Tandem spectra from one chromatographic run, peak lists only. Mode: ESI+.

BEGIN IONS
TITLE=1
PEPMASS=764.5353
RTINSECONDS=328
184.0718 3
364.2622 2
385.2729 4
401.2692 5
428.3651 2
431.3588 5
469.3231 3
469.3629 100
489.4052 20
570.1672 3
575.5031 69
579.5406 3
581.4548 3
623.5038 25
706.5342 6
721.4807 4
746.5193 2
747.5114 8
END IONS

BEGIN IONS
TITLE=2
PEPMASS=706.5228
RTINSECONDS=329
149.0225 15
167.0341 3
184.0732 39
185.0751 16
186.0768 3
195.0335 13
253.0909 7
289.1822 10
307.1892 6
429.3713 7
447.1925 3
447.2522 4
447.3512 61
447.4026 3
646.1537 2
646.2003 3
646.2916 3
706.5309 100
END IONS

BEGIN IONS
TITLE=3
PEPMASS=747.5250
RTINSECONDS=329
184.0722 37
185.0768 8
186.0784 4
253.0885 3
289.1846 4
429.3695 10
447.1582 3
447.3275 5
447.3525 20
447.3853 12
448.9938 3
575.4973 14
646.1381 6
689.5490 14
689.5751 3
705.5148 3
706.5328 100
747.5254 5
END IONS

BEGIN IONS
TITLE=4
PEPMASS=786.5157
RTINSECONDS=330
184.0731 7
575.5056 2
601.5187 64
645.4876 60
689.5580 1
706.5332 5
728.5209 2
786.5178 100
END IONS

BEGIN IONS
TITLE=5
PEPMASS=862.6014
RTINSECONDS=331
184.0730 17
804.5542 100
862.5989 17
END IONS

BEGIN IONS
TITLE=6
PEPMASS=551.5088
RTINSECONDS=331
59.0617 19
135.0835 15
147.0822 15
153.0930 24
163.1130 24
165.0961 73
179.1100 25
195.0303 97
247.1697 20
307.2119 100
335.2581 23
391.0416 38
391.3198 38
408.9776 38
409.3300 64
451.2701 40
451.2926 81
451.3841 39
END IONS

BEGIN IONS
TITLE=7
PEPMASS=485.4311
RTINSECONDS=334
59.0625 53
165.0918 22
185.1176 18
203.1287 83
217.0185 14
232.9982 13
269.0033 25
287.0184 16
315.2527 35
341.0362 13
342.9227 15
410.2522 12
410.4104 14
427.0098 22
427.3350 24
427.3663 100
445.0262 70
485.4313 48
END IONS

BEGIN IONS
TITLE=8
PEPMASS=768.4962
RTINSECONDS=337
184.0723 52
337.2721 5
361.2732 2
577.5161 3
621.4860 100
627.5335 6
709.4207 13
719.5700 16
762.5088 89
762.5953 6
END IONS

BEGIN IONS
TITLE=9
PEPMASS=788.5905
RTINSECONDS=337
184.0727 17
593.4546 4
647.5012 9
717.4469 3
730.5389 100
768.5509 7
776.5212 25
788.5924 29
END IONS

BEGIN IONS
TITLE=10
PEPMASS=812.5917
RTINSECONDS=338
184.0727 23
617.1813 9
618.1818 36
627.5348 28
647.4996 10
671.5012 6
730.5380 100
754.5393 64
776.5209 4
788.5280 10
788.5952 20
END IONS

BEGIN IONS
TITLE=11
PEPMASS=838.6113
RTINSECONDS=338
184.0727 17
578.5240 7
617.1822 3
618.1815 9
627.5358 6
653.5466 2
730.5402 5
754.5354 16
780.5555 100
812.2115 9
812.5589 14
838.6075 25
END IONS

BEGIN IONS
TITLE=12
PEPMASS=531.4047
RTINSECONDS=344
55.0212 4
57.0757 9
71.0864 1
73.0303 3
105.0028 21
177.0218 5
291.1977 6
345.2077 13
531.4010 100
END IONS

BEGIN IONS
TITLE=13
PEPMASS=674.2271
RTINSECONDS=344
551.5045 13
577.5197 100
614.1893 4
616.1772 29
674.2322 6
END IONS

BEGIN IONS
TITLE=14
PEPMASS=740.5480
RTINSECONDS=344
551.5030 29
557.1647 5
577.5179 100
599.4989 16
614.1860 7
614.2214 3
616.1752 67
674.2307 8
END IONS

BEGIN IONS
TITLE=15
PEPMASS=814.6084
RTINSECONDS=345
184.0732 15
619.4685 3
743.4639 2
756.5539 100
802.5398 12
814.6071 19
END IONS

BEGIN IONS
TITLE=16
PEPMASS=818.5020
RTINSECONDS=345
184.0731 18
756.5552 100
759.4374 3
760.5750 3
814.6069 11
END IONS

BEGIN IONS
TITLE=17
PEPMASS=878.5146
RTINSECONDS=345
184.0728 13
476.3143 3
635.4376 2
756.5524 82
759.4314 14
760.5765 10
814.5419 2
814.6019 9
818.5103 57
818.5643 79
818.6669 2
878.5198 100
END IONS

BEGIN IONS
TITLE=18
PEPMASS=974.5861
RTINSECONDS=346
184.0726 12
756.5590 9
759.4380 2
780.5549 100
818.5150 9
818.5694 8
878.5239 28
974.5847 29
END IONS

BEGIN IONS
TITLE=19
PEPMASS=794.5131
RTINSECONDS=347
184.0727 41
185.0754 8
186.0777 3
573.4828 3
595.4641 12
605.5440 9
649.5115 11
703.5728 9
719.4634 16
732.5489 3
734.5652 3
735.4341 3
778.5367 100
790.5595 71
END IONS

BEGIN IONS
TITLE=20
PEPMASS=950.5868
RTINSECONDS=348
184.0726 11
651.5341 27
756.5546 100
836.5445 2
911.5563 6
950.5871 29
END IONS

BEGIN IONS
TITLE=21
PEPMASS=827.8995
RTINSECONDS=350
184.0732 100
520.3407 3
769.5552 9
806.5725 93
809.5897 8
END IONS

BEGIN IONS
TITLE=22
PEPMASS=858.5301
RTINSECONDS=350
184.0723 36
185.0759 5
207.9984 9
651.5345 3
673.5141 6
673.5285 2
768.5490 3
769.5583 41
771.4949 4
802.5555 2
806.5702 85
807.5895 3
809.5908 35
827.4827 3
827.5997 100
827.6622 10
827.7048 4
858.5332 70
END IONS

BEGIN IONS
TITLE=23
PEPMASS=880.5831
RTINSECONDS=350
184.0730 4
603.5359 100
769.5583 3
806.5718 6
809.5893 3
827.6009 8
858.5320 17
858.5907 9
863.5682 12
880.5872 35
END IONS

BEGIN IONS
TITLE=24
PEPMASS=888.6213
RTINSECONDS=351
184.0724 5
341.3051 7
342.3078 5
603.5359 27
627.5346 18
628.5390 100
830.5712 37
863.5711 3
880.5880 9
END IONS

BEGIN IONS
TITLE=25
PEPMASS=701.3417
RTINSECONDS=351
139.0774 7
149.1304 6
151.0736 4
161.0941 10
184.0722 5
217.1230 11
231.1372 6
289.2887 25
307.2996 20
399.3527 2
427.3549 13
445.3026 3
445.3385 5
445.3708 100
END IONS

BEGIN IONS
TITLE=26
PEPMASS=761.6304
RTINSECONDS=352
184.0729 85
703.5767 12
756.5543 100
END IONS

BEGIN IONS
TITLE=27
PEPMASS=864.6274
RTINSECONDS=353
184.0731 14
806.5701 100
830.5718 22
864.6237 16
END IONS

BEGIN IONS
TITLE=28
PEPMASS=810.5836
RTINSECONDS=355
184.0734 47
185.0765 14
186.0772 6
616.1738 8
807.5782 3
808.5775 100
810.5833 58
END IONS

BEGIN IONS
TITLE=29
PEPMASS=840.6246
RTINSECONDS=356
184.0735 13
654.5544 3
655.5581 13
782.5698 100
828.5546 6
840.6131 24
END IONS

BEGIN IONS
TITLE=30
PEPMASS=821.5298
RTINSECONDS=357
184.0727 22
341.3048 3
627.5340 47
762.4503 3
785.5811 6
812.5450 17
818.5708 100
821.5290 37
END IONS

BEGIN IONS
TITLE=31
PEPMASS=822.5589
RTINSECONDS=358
184.0737 7
337.2766 3
341.3075 4
623.5017 35
627.5346 40
762.4537 9
763.4409 2
763.4639 2
764.5248 47
785.5802 5
812.5430 18
818.5710 100
820.5377 2
END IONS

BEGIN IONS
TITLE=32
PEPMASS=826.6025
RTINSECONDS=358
184.0728 25
623.5029 21
627.5333 26
762.4717 2
763.4568 3
764.5206 18
768.5529 100
812.5490 5
818.5685 25
821.5346 15
822.5634 41
826.5924 62
END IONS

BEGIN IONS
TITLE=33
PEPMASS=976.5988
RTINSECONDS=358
184.0726 15
653.5494 15
782.5695 100
838.5591 5
856.5842 42
976.5967 29
END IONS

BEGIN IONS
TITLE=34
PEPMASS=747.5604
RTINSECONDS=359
184.0731 54
185.0757 6
186.0776 4
385.2769 2
386.2763 3
606.4998 2
711.5862 2
729.5924 68
747.5636 100
END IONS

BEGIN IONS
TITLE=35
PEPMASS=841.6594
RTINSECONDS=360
184.0733 15
782.5725 9
783.5751 100
794.5721 7
END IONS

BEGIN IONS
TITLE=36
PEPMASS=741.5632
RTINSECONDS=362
599.5032 15
600.5060 100
623.5042 3
728.5222 3
END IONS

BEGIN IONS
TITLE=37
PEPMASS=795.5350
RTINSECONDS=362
184.0737 100
185.0764 11
770.5708 76
793.0555 4
END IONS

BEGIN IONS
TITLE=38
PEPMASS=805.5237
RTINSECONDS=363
146.9813 4
184.0730 18
473.2012 2
600.5042 5
619.4685 6
621.4827 6
622.4902 29
647.5078 3
743.4633 4
744.5521 100
745.4922 3
746.4821 31
747.5596 4
759.4309 5
795.5711 64
802.4808 19
802.5415 30
802.5944 33
END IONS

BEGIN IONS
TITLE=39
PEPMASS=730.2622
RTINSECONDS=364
184.0733 42
585.4876 13
599.5101 4
705.5914 100
726.5109 9
726.5683 3
END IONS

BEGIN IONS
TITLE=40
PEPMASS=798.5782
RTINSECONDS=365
184.0733 18
387.2898 3
528.3112 3
591.5375 24
599.5052 30
604.5504 2
613.5558 3
621.4860 3
635.5059 39
740.5265 13
751.5527 3
762.5040 12
762.5881 4
776.5520 100
798.5801 29
END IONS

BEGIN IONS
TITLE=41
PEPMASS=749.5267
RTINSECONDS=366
184.0750 9
564.5461 9
608.5190 5
649.5247 100
749.5286 19
END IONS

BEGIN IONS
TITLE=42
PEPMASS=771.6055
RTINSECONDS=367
184.0742 100
185.0768 15
549.4899 4
571.4710 10
695.4641 12
754.5379 70
769.1359 5
END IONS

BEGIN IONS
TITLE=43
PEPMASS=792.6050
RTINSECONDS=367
184.0740 51
185.0771 8
186.0784 3
603.5302 4
605.5424 2
609.4865 3
623.5003 3
649.5205 82
650.5247 8
651.5263 63
732.5554 68
733.4823 3
733.5583 16
734.5624 100
790.5637 80
END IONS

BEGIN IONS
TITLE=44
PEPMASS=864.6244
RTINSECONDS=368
184.0745 16
806.5699 100
864.6240 14
END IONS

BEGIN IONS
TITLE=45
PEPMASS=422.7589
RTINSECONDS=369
163.0110 19
367.1974 100
367.2239 5
419.2487 15
END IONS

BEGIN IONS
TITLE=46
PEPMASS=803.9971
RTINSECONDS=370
184.0733 15
325.2761 5
611.5026 63
618.5507 3
717.5911 27
752.5452 100
END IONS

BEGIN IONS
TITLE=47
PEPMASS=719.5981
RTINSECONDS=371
163.1116 2
165.0923 7
184.0733 53
185.0765 16
186.0780 6
205.1230 1
429.3727 18
701.5770 2
719.5970 100
END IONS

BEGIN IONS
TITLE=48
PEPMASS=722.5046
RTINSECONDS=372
184.0734 38
185.0763 3
719.5958 15
720.5532 100
END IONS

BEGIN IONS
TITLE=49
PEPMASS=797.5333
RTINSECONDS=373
166.0630 2
184.0738 100
496.3399 4
782.5671 30
797.5317 3
END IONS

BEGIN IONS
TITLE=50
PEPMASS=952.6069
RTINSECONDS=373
184.0738 23
758.5694 100
782.5712 7
797.5283 5
797.5851 14
952.6002 21
END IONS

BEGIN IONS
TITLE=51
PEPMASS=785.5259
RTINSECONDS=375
184.0726 100
185.0755 34
186.0769 22
761.5790 18
783.0958 6
END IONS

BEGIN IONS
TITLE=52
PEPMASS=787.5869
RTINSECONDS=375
184.0725 22
185.0758 7
186.0772 5
784.5802 8
785.5803 100
787.5886 26
END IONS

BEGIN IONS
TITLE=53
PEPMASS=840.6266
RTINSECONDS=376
184.0722 15
655.5635 21
699.5337 4
782.5692 100
785.5794 10
787.5880 8
END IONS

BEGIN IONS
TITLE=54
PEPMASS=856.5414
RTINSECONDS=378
184.0734 100
522.3577 4
796.5161 4
808.5856 66
856.5400 57
END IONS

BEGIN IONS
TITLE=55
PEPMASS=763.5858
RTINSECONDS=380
184.0735 3
579.5342 100
622.4893 2
763.5862 18
END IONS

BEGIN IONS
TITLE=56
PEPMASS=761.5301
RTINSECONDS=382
184.0737 73
185.0765 26
186.0781 16
359.2587 8
361.2744 14
385.2720 3
386.2777 2
388.2618 9
390.2787 4
607.5117 8
746.5708 7
747.5716 2
748.5674 100
759.1693 4
END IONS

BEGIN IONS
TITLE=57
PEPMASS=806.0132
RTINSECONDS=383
184.0738 43
339.2908 2
550.3308 3
605.5509 16
649.5194 100
747.5720 5
790.5759 36
END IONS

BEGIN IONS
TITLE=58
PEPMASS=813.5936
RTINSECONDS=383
184.0736 16
185.0769 5
186.0782 4
649.5142 3
754.4849 2
810.5944 7
811.5955 100
END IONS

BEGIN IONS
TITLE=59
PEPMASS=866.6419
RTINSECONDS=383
184.0738 27
681.5813 3
808.5844 100
811.5922 16
813.5681 6
820.5876 71
866.6338 22
END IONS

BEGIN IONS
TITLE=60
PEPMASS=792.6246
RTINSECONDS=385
184.0738 85
185.0766 22
186.0779 8
551.3332 2
606.5513 3
607.5574 11
649.5176 4
650.5224 8
651.5312 100
760.5771 27
790.0713 5
END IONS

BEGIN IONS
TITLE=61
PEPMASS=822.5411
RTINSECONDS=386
184.0736 45
185.0770 10
186.0789 3
607.5587 3
650.5267 3
651.5316 37
763.4683 6
791.5831 3
792.5804 100
END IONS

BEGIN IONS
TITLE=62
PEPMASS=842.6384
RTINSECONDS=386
184.0736 14
784.5847 100
822.5922 10
842.6373 20
END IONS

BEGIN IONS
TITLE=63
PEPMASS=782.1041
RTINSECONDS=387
184.0736 44
185.0769 3
387.2899 18
388.2608 7
575.5032 2
633.5236 7
716.5645 2
731.6069 6
773.5864 5
774.5224 10
774.5897 100
END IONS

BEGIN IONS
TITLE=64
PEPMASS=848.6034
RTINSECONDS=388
184.0738 18
185.0773 4
186.0778 2
787.5959 100
790.5749 64
848.6127 13
END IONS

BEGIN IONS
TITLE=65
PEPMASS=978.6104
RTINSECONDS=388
184.0738 12
784.5860 100
787.5942 10
790.5754 19
848.6134 4
978.6174 30
END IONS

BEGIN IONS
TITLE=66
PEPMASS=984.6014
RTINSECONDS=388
184.0740 11
784.5861 100
787.5988 3
790.5748 36
978.6159 23
984.6099 7
END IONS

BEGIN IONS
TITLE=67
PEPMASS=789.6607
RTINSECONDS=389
184.0733 54
265.2528 2
330.2774 2
339.2904 25
393.3012 2
480.3450 2
526.3279 4
625.5200 100
648.5035 2
730.4840 3
731.6063 16
766.5724 32
789.6521 2
END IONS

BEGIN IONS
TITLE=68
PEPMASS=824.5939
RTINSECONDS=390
184.0733 20
625.5165 2
758.5717 2
766.5752 100
816.5924 27
END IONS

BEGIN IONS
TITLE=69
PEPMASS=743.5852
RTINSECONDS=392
184.0732 10
601.5184 16
602.5211 100
651.5317 4
END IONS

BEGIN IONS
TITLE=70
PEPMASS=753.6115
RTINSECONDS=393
266.2852 18
279.2691 9
284.2983 2
354.2810 2
364.2621 38
385.2746 100
438.3035 3
570.5195 17
607.5088 7
694.5140 21
730.5200 3
END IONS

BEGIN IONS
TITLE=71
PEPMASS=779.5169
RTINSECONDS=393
184.0740 22
637.5192 10
638.5225 100
772.5865 53
END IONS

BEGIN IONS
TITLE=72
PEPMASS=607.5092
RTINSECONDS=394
79.0554 1
95.0855 1
121.1006 1
135.1159 1
145.1007 1
149.1317 1
159.1171 1
199.1080 1
201.1644 1
219.2082 1
266.2830 4
279.2681 14
311.2368 1
364.2621 8
508.2810 30
589.5029 3
605.5895 1
607.5062 100
END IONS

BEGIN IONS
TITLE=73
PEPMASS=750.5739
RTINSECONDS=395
184.0737 42
266.2836 3
267.2879 3
279.2693 3
364.2615 34
365.2653 44
366.2682 22
385.2746 53
386.2778 100
387.2806 74
509.2842 6
510.2879 6
607.5096 4
608.5111 8
609.5188 66
732.5209 8
734.5720 22
748.1627 5
END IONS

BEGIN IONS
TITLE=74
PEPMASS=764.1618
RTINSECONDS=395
184.0727 23
185.0751 6
361.2767 2
364.2631 3
365.2643 3
366.2667 3
373.2787 4
385.2746 7
386.2784 14
387.2822 11
390.2852 3
607.5137 6
609.5220 12
621.5437 4
750.5330 47
761.5840 2
762.5869 100
END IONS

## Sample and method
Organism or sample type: Rattus norvegicus
Preparation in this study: Lipid extraction from supraspinatus muscle.
Study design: Rats received bilateral rotator cuff tears of the supraspinatus muscle. Muscle lipidomes were profiled at 0, 10, 30 and 60 days after surgery to follow changes over time.
Run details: health: rotator cuff tear; setting: right shoulder; time: 30 days after surgery; material: supraspinatus muscle
Title: Metabolomics Workbench ST000666 - GNPS - Rat Rotator Cuff Lipidomics
